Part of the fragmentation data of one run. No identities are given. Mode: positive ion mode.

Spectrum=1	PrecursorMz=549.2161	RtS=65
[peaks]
	(549.215, 999)
	(188.070, 140)
	(387.163, 130)
	(225.110, 130)
	(142.073, 75)
	(329.824, 74)
	(495.342, 68)
	(337.711, 67)
	(94.059, 63)
	(131.878, 62)
	(70.100, 55)
$$$$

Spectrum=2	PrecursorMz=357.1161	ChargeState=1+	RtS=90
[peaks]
	(357.116, 999)
	(195.063, 176)
	(70.065, 97)
	(268.207, 71)
	(241.751, 68)
	(155.098, 62)
	(74.051, 57)
	(57.928, 56)
$$$$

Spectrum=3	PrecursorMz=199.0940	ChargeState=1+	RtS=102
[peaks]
	(199.094, 999)
	(72.081, 191)
	(173.048, 136)
	(153.055, 127)
	(93.070, 99)
	(153.091, 92)
	(70.065, 91)
	(163.074, 86)
	(135.080, 68)
	(55.018, 63)
	(140.985, 63)
	(74.097, 63)
	(112.068, 63)
	(56.965, 53)
$$$$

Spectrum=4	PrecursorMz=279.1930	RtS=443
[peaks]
	(279.193, 999)
	(95.085, 102)
	(81.070, 102)
	(67.055, 97)
	(80.948, 69)
	(64.978, 65)
	(207.825, 44)
	(149.023, 42)
	(121.101, 41)
	(58.914, 31)
$$$$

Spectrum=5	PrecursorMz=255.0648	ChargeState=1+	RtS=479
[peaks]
	(195.029, 999)
	(177.018, 107)
	(109.028, 102)
	(255.065, 84)
	(81.034, 41)
$$$$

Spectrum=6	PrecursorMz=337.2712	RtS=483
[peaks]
	(337.271, 999)
	(64.978, 903)
	(200.952, 112)
	(319.840, 48)
	(142.882, 41)
$$$$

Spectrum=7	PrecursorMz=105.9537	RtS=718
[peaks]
	(97.008, 999)
	(64.928, 771)
	(99.003, 133)
	(78.997, 127)
	(60.987, 61)
$$$$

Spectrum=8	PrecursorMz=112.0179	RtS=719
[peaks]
	(70.942, 999)
	(89.002, 713)
	(88.952, 703)
	(98.007, 311)
	(106.963, 185)
	(88.004, 40)
$$$$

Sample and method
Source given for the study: environmental samples
Acquired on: Q Exactive
Study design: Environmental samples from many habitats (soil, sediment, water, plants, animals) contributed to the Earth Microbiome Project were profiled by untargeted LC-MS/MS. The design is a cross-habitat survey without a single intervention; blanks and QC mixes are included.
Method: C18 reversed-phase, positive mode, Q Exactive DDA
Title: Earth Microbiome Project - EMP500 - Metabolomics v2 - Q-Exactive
